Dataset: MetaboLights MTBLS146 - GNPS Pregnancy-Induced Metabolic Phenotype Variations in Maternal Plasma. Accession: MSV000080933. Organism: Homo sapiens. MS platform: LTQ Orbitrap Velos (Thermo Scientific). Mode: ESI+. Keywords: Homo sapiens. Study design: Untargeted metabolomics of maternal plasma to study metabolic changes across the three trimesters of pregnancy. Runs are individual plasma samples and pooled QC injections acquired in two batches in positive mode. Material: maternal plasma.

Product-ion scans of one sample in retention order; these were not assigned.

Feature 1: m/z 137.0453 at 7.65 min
109.1350=100,119.0293=77,81.0975=21,91.0523=20,107.0602=8,117.0959=5,108.1177=3

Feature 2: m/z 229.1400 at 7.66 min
211.1474=100,147.0681=41,129.0653=36,215.1693=16,193.1157=13,111.1414=7,187.1557=6,141.0707=5,209.1516=3,197.1204=2,185.1567=2,201.2094=2,71.0965=1,184.0898=1

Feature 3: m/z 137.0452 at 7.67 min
109.1001=100,119.0276=94,95.0821=41,93.0652=29,81.0815=24,91.0007=19,110.0308=15,120.1265=8,107.0878=7,94.0941=3,79.0639=3,105.1306=3,92.0798=2,108.1440=2

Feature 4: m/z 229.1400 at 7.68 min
211.1071=100,147.0446=47,129.0629=38,215.1398=17,193.1011=10,111.0931=7,187.1651=5,141.0917=4,197.2184=4,101.1008=3,183.1233=2,185.0693=2,142.1572=2,138.0799=2

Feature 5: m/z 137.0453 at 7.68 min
109.1031=100,118.9975=99,93.0915=40,81.1070=31,90.9772=26,110.0900=16,118.1482=9,120.0573=9,92.0569=4,121.9339=3,106.0329=3,79.0528=2,108.1311=2,99.0252=2

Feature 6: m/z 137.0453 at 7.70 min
119.0684=100,109.1489=99,81.0970=38,91.0581=23,107.0773=4,111.0339=4,120.1604=4,118.1085=3,58.0855=3,105.0684=2

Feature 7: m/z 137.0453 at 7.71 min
119.1388=100,109.1030=99,91.0299=25,120.1533=11,110.1474=9,118.1498=9,105.1099=5,108.0744=4,107.0605=4,96.1115=3,117.0812=2,125.0665=1,111.0948=1

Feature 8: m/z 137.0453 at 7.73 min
118.9760=100,95.1122=33,91.0262=18,110.1195=10,120.1422=9,122.1106=7,71.0943=3,111.0857=2,105.0565=2,83.0780=1,96.1163=1,92.0736=1

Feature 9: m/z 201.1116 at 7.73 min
183.0958=100,129.1004=92,111.0931=29,158.0560=8,147.0379=6,169.0727=6,173.0861=5,155.0704=5,101.1031=3,165.1963=3,141.0631=3,157.0464=3,184.2116=2,159.1929=2

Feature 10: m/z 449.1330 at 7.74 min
320.2571=100,320.8794=44,374.1718=30,217.1915=7,431.1831=3,302.3142=3,233.2110=2,245.2202=2,374.7996=1,405.9643=1

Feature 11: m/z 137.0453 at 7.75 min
109.0631=100,119.0114=96,95.1296=43,93.0629=33,91.0429=17,120.0725=10,105.1369=7,93.9754=7,107.1335=4,121.0572=3,114.1301=2,122.1589=2,118.0587=2,125.0617=1

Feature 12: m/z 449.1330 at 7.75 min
320.1972=100,320.8370=62,374.2154=34,217.1806=8,431.2051=4,302.2894=4,233.1991=3,245.2317=2

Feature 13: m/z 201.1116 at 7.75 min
183.1187=100,129.0567=92,111.1311=28,158.1553=8,168.9812=8,147.0640=5,155.0377=5,173.1695=5,141.0559=4,165.0447=4,184.1204=3,157.0410=3,145.1569=2,159.0735=2

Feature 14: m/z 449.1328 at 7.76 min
320.3760=100,308.2535=36,179.1964=24,374.1525=18,162.1862=5,217.1645=4,431.1716=2,302.2374=2,233.1943=1

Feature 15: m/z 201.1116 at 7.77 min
183.1030=100,129.0697=93,111.1014=28,158.0699=7,147.1603=7,169.0686=6,173.1815=4,101.0965=4,155.0366=4,141.1349=3,156.9870=3,165.1138=2,159.1225=2,153.1814=2

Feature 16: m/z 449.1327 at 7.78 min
191.1621=100,308.2255=71,179.1720=46,374.1888=37,162.1506=9,217.1658=7,431.1806=4,302.2482=4,174.1587=3,233.2457=2,144.1779=2,245.1826=2,308.8915=1

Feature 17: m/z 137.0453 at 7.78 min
109.0903=100,119.1179=83,91.0242=27,120.1041=4,107.1470=4,108.1175=4,82.1129=3,122.1520=3,105.1189=3,118.1264=2,95.9325=2

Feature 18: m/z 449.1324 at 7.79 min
191.1176=100,308.2453=89,179.1432=57,374.2083=43,162.1415=12,217.1354=9,431.1891=5,174.1447=4,302.2504=4,319.1850=3,233.1644=3,245.1925=2,144.1226=2,284.2106=1

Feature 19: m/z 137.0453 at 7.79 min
109.0920=100,119.0325=93,91.0892=22,110.1368=21,120.1089=3,107.1476=3,105.0446=2,123.1666=2,122.1639=1,79.1058=1,65.0728=1

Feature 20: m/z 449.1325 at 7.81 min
191.1346=100,308.2700=91,179.1864=57,374.2386=46,162.1771=12,217.2002=11,431.2119=5,302.2820=4,174.1936=4,233.2227=3,245.2025=2,144.1792=2,308.8738=2,318.9092=1

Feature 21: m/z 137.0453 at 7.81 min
109.1174=100,118.9912=84,95.1342=36,91.0598=21,110.0138=18,108.1216=5,107.1292=5,121.0626=4,105.0520=3,96.1227=3,113.1017=2,89.0342=2,94.0761=2,99.1108=1

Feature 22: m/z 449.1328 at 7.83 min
320.2003=100,191.0781=55,320.8074=51,308.2022=49,179.1427=31,374.1385=24,162.1510=6,217.1374=5,431.1413=2,302.2337=2,174.1523=2,233.1208=2,245.1465=1,308.8041=1

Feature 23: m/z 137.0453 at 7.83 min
109.1108=100,118.9953=68,95.0979=34,93.0875=30,91.0172=22,110.1195=14,107.0256=7,108.1205=6,120.1386=5,121.0977=5,94.0166=5,100.0830=4,79.0310=4,122.1510=3

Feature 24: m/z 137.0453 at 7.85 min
109.1137=100,119.1121=81,95.0903=40,91.1088=35,93.0409=29,81.0946=28,114.9435=9,106.9373=7,56.9778=4,120.1206=3,121.1146=3,105.0474=2,67.0062=2,70.0827=1

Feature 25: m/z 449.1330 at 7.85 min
320.3899=100,191.0699=26,308.2069=23,179.0988=14,374.1773=11,162.0884=3,217.1035=3,431.1719=1

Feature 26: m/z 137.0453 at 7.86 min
109.1308=100,119.0865=98,93.0887=51,91.0819=33,110.1254=19,118.0888=12,120.0373=9,120.9787=4,96.1247=3,122.1580=3,79.0700=3,104.9758=3,99.0065=3,110.8520=2

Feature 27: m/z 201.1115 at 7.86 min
183.1035=100,129.0805=92,111.0813=26,158.0869=7,147.0755=7,169.1018=7,155.0368=5,157.0534=4,173.1203=4,171.0931=2,153.1395=2,141.1435=2,165.1469=2,130.0968=2

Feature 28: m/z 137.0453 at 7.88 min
109.0344=100,119.1178=86,91.0526=24,81.0487=14,110.0737=11,106.9961=10,120.1565=8,105.0677=6,118.1474=5,121.0365=2,96.9596=2,111.0319=1,92.0122=1,115.1127=1

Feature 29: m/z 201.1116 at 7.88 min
129.0686=100,183.1013=100,111.0789=30,169.0141=10,158.0581=9,147.0475=7,101.0902=5,173.1248=5,183.8671=4,155.0119=4,157.0001=4,153.0940=3,141.1159=3,165.1700=3

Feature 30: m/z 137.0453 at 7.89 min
109.1040=100,119.0419=87,91.0883=31,118.1072=13,107.0524=11,120.1082=9,94.1231=6,92.1253=3,111.1012=3,105.1080=3,79.0655=1,84.1034=1,69.9920=1

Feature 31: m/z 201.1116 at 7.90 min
183.0900=100,129.0851=96,111.1006=26,169.0385=8,158.0489=7,147.1349=7,155.0375=4,157.0439=4,173.0557=3,141.1053=3,165.0770=3,184.1459=2,153.1771=2,145.1533=2

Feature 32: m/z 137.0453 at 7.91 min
109.1003=100,119.0663=88,93.0482=31,91.0151=24,81.1092=23,110.0650=13,120.1129=10,105.1022=8,115.1293=3,94.0849=2,124.0088=2,123.1279=2,111.0191=2,114.1529=2

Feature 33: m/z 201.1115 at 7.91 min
183.1451=100,129.0887=90,111.0999=26,169.1057=9,158.0861=7,147.1049=7,173.2050=5,155.1018=5,130.1733=3,157.0218=3,165.1707=3,141.0915=2,171.1209=2,185.9810=2

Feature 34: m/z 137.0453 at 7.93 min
109.0744=100,119.0206=91,91.0677=33,93.0816=30,81.0650=26,120.1150=13,110.0138=11,107.0932=11,79.0797=9,110.9544=7,94.1076=6,105.0638=6,69.0647=5,122.0537=4

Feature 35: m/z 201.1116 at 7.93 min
129.0755=100,183.1216=100,111.0964=28,147.0238=8,169.0453=8,158.0773=7,155.0326=6,173.1288=5,157.0178=4,101.0977=3,165.2014=3,141.0525=3,130.0776=2,184.0678=2

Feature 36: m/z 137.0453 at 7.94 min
109.1230=100,119.0259=85,91.0572=23,93.0988=21,81.1012=18,110.1125=9,107.0784=7,111.0956=4,108.1367=4,92.0900=4,118.1107=4,67.0937=4,94.1248=3,105.1283=3

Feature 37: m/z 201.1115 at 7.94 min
183.0916=100,129.0887=91,111.0857=29,168.9922=9,158.0506=8,147.0775=6,155.0287=4,101.0775=4,173.0640=4,157.1001=3,130.1121=3,165.1078=3,141.1433=2,153.1077=2

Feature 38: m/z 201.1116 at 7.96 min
183.0803=100,129.0637=96,111.0846=29,147.0738=8,169.1330=7,158.0675=6,101.0975=5,155.0136=4,157.0193=4,173.0381=4,165.1029=3,130.0244=2,141.0598=2,153.0856=2

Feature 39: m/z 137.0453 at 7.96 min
109.1126=100,119.1584=79,93.0606=29,91.0749=24,81.0579=24,107.0689=9,110.0904=6,92.0815=4,122.1647=3,94.0994=3,80.1129=3,123.1126=2,114.0957=2,116.1451=2

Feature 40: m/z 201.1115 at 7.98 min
183.1293=100,129.0610=88,111.0944=27,169.1047=8,147.0935=7,158.0568=6,173.0814=5,155.1292=5,156.9742=4,101.1008=3,141.0865=3,165.1050=2,184.0934=2,130.0179=2

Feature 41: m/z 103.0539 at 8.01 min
85.0657=100,74.0274=12,84.0866=11,71.0633=8,60.0707=5,86.0955=4,56.0374=3,75.0876=2,73.0843=2,57.0674=2

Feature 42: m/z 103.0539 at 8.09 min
85.0792=100,84.1034=11,74.0559=7,58.9991=5,86.0662=3

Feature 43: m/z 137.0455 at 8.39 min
109.1055=100,119.0394=60,95.1010=44,91.0758=23,107.0791=14,105.1346=9,120.0885=7,96.1141=5,117.0315=3,122.1294=3,82.0883=3,92.0751=2,89.1249=2,128.9650=2

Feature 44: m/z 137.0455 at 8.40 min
109.1042=100,119.0394=85,95.1266=41,93.0576=30,90.9893=26,107.1204=16,110.0922=8,108.0681=5,117.1233=5,120.1146=4,67.0845=3,92.1106=3,100.1235=2,125.0461=1

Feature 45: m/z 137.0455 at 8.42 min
119.0128=100,109.0933=94,95.0993=53,93.1220=36,90.9684=30,107.0823=20,110.1372=14,108.0965=8,120.0657=7,67.0944=7,105.0344=6,122.1395=6,121.0173=4,92.1240=4

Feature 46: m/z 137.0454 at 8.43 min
109.0856=100,119.0368=70,93.1180=27,91.0625=26,81.1004=23,107.1210=11,110.1006=10,120.1039=8,67.0540=7,108.1327=6,105.0589=5,69.0611=4,111.0328=3,94.1017=2

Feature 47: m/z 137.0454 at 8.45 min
109.1071=100,119.0182=79,95.1307=38,91.0042=32,93.0691=25,120.0413=11,108.1099=11,107.1228=8,124.9575=2,117.0244=2,111.1073=1,122.9864=1

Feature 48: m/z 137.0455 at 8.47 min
109.0940=100,119.0169=77,95.0885=44,93.0042=32,90.9270=27,81.0480=26,107.1179=20,110.1130=13,108.0787=6,105.0795=5,120.0767=3,71.0795=3,69.1005=3,77.0860=2

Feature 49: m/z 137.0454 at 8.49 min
109.1069=100,119.0621=60,90.9993=26,81.1095=17,107.0664=13,110.1488=9,105.0858=5,111.1238=3,117.1424=3,121.1368=3,122.1119=2,92.0925=2,101.1279=1

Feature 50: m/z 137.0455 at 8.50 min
109.0922=100,119.0548=65,93.0630=35,90.9849=32,110.0892=12,107.0678=9,120.1240=7,111.1216=6,115.0047=4,123.0368=4,105.0493=4,122.0726=2,117.1352=2

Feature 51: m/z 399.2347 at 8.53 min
158.1590=100,175.1725=97,382.3060=87,339.3205=81,311.3522=80,357.3313=28,381.3267=19,197.1583=15,363.3285=13,269.2270=11,340.2746=6,225.1740=6,271.2801=4,354.3276=4

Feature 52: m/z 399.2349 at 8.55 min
158.1649=100,175.1449=91,382.3149=87,339.3503=78,311.3322=72,357.3728=29,381.3611=21,197.1465=13,363.3448=12,269.2445=11,340.3304=7,225.2125=7,354.3359=5,116.1494=4

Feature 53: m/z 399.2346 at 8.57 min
158.1100=100,382.3021=95,175.1344=94,339.2965=87,311.3145=79,357.3316=30,381.3067=23,363.2923=16,197.1273=15,269.2396=12,340.2780=8,225.1751=6,116.1132=5,353.3619=5

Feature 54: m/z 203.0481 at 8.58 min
88.0374=100,172.9797=42,175.0284=13,174.0172=13,185.0128=12,156.9984=5,146.0474=5,158.9887=5,160.0389=4,154.9931=2,171.0134=2,59.9837=2,132.0471=1,161.0729=1

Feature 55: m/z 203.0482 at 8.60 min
88.0594=100,172.9622=45,175.0452=15,185.0423=13,174.0058=11,156.9853=6,159.0014=5,160.0765=5,146.0500=5,155.1015=3,60.0409=2,129.1167=2,161.1351=2,171.0865=2

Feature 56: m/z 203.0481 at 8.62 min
88.0297=100,172.9738=71,175.0386=20,185.0206=19,174.0173=14,158.9921=7,157.0446=6,160.0497=5,146.0437=5,171.1140=3,155.1916=3,133.1491=2,161.1806=2,132.1372=2

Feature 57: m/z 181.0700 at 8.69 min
163.0551=100,138.0792=56,137.1237=38,149.0327=19,135.1200=6,164.0785=6,136.1250=5,139.0534=4,151.1023=3,153.1241=2,96.1220=2,152.1659=1,150.1630=1

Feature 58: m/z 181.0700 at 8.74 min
163.0796=100,138.0731=61,137.1125=40,149.0209=16,135.1450=8,139.0546=6,164.0462=5,136.1424=4,151.0331=3,153.1073=2,150.1828=2,96.1247=2,152.1391=2,145.0760=2

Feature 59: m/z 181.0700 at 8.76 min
163.0797=100,138.0517=55,137.0981=37,149.0002=15,135.0630=9,136.1649=7,139.0633=6,164.1237=5,151.0643=2,162.1980=2,150.1784=2,111.0722=1,152.1927=1,165.1887=1

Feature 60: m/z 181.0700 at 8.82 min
163.1013=100,149.0692=48,138.1181=38,137.1413=25,135.0899=22,136.0948=16,153.1044=8,151.0842=7,139.1173=6,164.0495=5,150.1234=4,124.0709=3,110.1155=2,99.1347=2

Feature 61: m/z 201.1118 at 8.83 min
183.1026=100,129.0845=97,186.0880=28,111.1175=28,169.0169=10,147.0592=8,155.0180=8,156.9842=6,173.1966=5,165.1244=3,101.1169=3,170.9965=3,184.0400=3,153.1207=3

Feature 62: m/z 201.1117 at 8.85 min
183.0911=100,129.0796=89,111.0825=28,186.1152=25,169.0011=10,147.0927=6,155.1029=6,173.0638=6,157.0270=5,171.0544=4,101.1122=4,158.1311=3,184.0312=2,145.0941=2

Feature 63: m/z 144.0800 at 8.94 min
127.0275=100,117.0666=43,112.1380=42,126.0910=34,101.0703=33,116.0637=28,84.0705=27,114.9876=19,118.0748=8,100.0263=6,113.1305=1,74.0243=1,128.0765=1

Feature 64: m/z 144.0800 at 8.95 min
127.0830=100,112.1333=31,101.0564=24,117.1281=17,99.1374=15,115.1327=9,116.1567=7,113.0018=3,73.0848=3,129.0094=3,103.0307=3,109.0984=2

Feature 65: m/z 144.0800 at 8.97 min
127.0604=100,112.1001=49,116.1384=36,117.1470=33,100.9923=33,126.0643=23,98.1121=15,114.0614=10,100.0953=10,115.1490=4,109.1226=3,129.0915=2,81.0830=2,108.1362=2

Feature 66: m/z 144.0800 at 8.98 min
127.0347=100,112.1328=49,99.0652=39,126.1311=33,116.0571=31,98.1346=30,101.0290=27,100.1003=15,111.1252=10,128.1217=5,114.1077=4,115.0294=3,113.1003=3,60.0307=2

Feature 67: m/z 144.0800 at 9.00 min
127.0256=100,101.0126=48,116.1201=37,98.0650=36,84.0844=34,99.0450=32,88.1229=23,115.0310=10,100.0424=10,102.0846=9,114.0617=7,109.1283=4,85.0461=4,113.0722=3

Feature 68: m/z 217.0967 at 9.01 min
144.1862=100,171.2168=41,199.0937=13,200.0802=8,198.1880=6,188.1435=5,174.1138=3,185.1263=3,156.1519=3,146.1432=2,189.0906=1

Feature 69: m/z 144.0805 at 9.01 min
127.0387=100,112.1286=74,101.0779=37,116.0829=27,126.1453=26,99.1303=24,115.0972=10,100.1098=8,102.1156=6,85.1052=4,71.0722=3,131.1199=2,129.1212=1

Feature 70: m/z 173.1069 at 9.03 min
146.1136=100,141.0083=72,144.1129=58,156.0869=13,158.1042=12,130.1702=9,159.0867=6,155.0743=6,129.0349=6,145.0621=5,147.1223=5,132.1551=2,142.0081=2

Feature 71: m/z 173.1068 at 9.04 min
146.1634=100,141.0037=82,144.1278=62,158.1117=14,156.1653=14,130.0935=10,145.1371=7,155.1336=6,159.0282=6,129.0743=4,142.0190=3,147.1362=3,132.1407=2,128.1393=2

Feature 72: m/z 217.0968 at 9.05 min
145.1429=100,144.1619=36,171.1473=13,199.1148=4,200.0435=3,174.1082=2,198.1508=1,188.0450=1

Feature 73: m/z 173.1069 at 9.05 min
146.1070=100,140.9993=83,144.1064=55,156.1042=12,158.1179=11,130.0805=11,129.0389=11,145.0669=7,159.0201=6,155.0961=6,142.0123=5,88.1167=3,132.1451=3,147.1209=3

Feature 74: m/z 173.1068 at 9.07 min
140.9924=100,146.1015=90,144.0785=54,128.9997=15,156.0626=11,158.0421=11,159.0870=11,130.0471=11,155.0834=8,145.0511=7,147.1369=5,88.1052=4,106.1443=4,142.0054=3

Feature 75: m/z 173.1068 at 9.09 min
141.0061=100,146.1234=54,144.1120=34,129.0309=20,159.0266=9,155.0614=7,130.0372=7,145.0663=7,158.1330=7,156.0670=6,142.0647=4,131.1179=2,128.1018=2,147.0799=2

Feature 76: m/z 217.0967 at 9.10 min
145.1019=100,144.1467=47,171.0944=17,199.0582=8,198.1614=5,200.0615=4,185.0961=3,174.0535=3,106.1461=3,130.1329=2,188.0906=2,189.0805=2,155.0406=1,175.1297=1

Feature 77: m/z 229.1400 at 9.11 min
156.0819=100,211.1310=27,185.1177=18,157.0527=15,147.0833=11,183.0684=11,129.0743=9,168.0682=8,169.0844=4,193.0898=4,200.0667=3,111.0730=2,132.1193=2,143.0808=2

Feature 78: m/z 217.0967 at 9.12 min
173.1080=100,145.1104=46,144.1426=24,171.0957=11,199.0674=5,198.1609=4,185.0945=3,200.0983=2,174.1141=2,130.1150=1,155.0962=1,189.0976=1,188.0560=1,106.1400=1

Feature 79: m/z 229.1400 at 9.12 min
156.1101=100,211.1830=40,185.1454=17,157.1187=16,147.1028=15,129.1262=13,183.0959=10,168.1282=6,193.1698=4,169.2044=4,200.1271=3,111.1002=2,197.0648=2,167.0435=2

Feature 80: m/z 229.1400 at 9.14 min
156.1357=100,211.1602=57,147.0854=21,129.0876=21,185.1418=19,157.0969=15,183.0708=12,168.2036=7,193.1503=7,169.1257=4,111.1346=4,200.1186=4,201.0724=3,197.0224=2

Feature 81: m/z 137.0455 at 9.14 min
109.0724=100,119.0260=48,91.0020=28,81.0926=23,93.0625=22,107.0704=17,105.0378=7,108.0887=5,110.0549=5,120.1241=5,94.0560=3,121.1503=3,82.0961=3,117.0667=2

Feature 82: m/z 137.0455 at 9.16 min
109.1487=100,119.0836=51,95.1277=37,93.1227=34,91.0737=30,96.0870=22,107.0203=16,110.1207=11,120.1545=7,94.0700=4,116.1432=3,121.0631=2,123.0314=2,117.0822=2

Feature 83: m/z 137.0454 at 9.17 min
109.0902=100,119.0769=61,95.0892=47,91.0615=37,110.1484=17,107.0886=14,105.1107=7,121.0733=6,106.0855=5,117.1044=3,123.0945=3,94.0509=3,111.1292=2,92.0959=2

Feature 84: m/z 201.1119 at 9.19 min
183.1029=100,129.0679=85,111.0563=26,169.0588=8,147.0808=7,155.0339=6,186.0954=6,157.0035=6,173.0944=5,171.0400=4,101.1303=4,145.1323=3,165.1493=3,158.1606=2

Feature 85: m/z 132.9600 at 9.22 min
88.9400=100,101.0223=31,105.0811=18,87.0526=14,115.1356=4,89.9848=3,97.0990=2

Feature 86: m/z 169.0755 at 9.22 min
136.9935=100,151.1178=55,123.1198=48,111.0944=31,141.1453=30,125.0686=21,127.0323=14,150.1023=8,139.0775=7,126.1159=6,152.0579=6,113.1508=3,147.1550=3,133.0954=3

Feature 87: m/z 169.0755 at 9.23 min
137.0190=100,151.0822=56,123.1416=46,111.1433=26,141.0909=23,109.1070=22,125.1650=19,127.1219=14,124.0726=9,139.0912=5,150.0658=5,136.0391=4,152.1015=3,85.1052=3

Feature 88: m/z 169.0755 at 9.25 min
136.9688=100,151.1436=52,123.0852=49,111.1444=28,141.1200=21,125.1210=21,127.1023=15,139.0927=12,150.1830=5,85.0109=4,99.1211=3,154.1934=3,140.1276=2,155.1308=2

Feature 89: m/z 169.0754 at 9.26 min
137.0146=100,151.0832=79,123.1514=46,111.1260=28,125.1313=26,127.0718=18,140.1060=4,152.1139=4,145.0419=3,143.1550=3,137.8193=3,139.1130=3,122.1261=3,154.1626=2

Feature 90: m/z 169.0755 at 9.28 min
137.0196=100,123.1576=47,151.1328=41,127.0933=29,109.1420=20,98.0785=7,160.9009=7,152.1767=6,150.0018=6,99.1263=5,139.0247=4,154.1582=4,126.0571=2,110.1311=2

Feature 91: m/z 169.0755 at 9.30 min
136.9802=100,151.1850=58,141.0988=25,127.0997=15,124.1639=14,150.1470=10,139.0142=8,152.1601=8,112.1030=7,85.0605=4,139.9883=3,159.0913=3,145.1281=2,86.0949=2
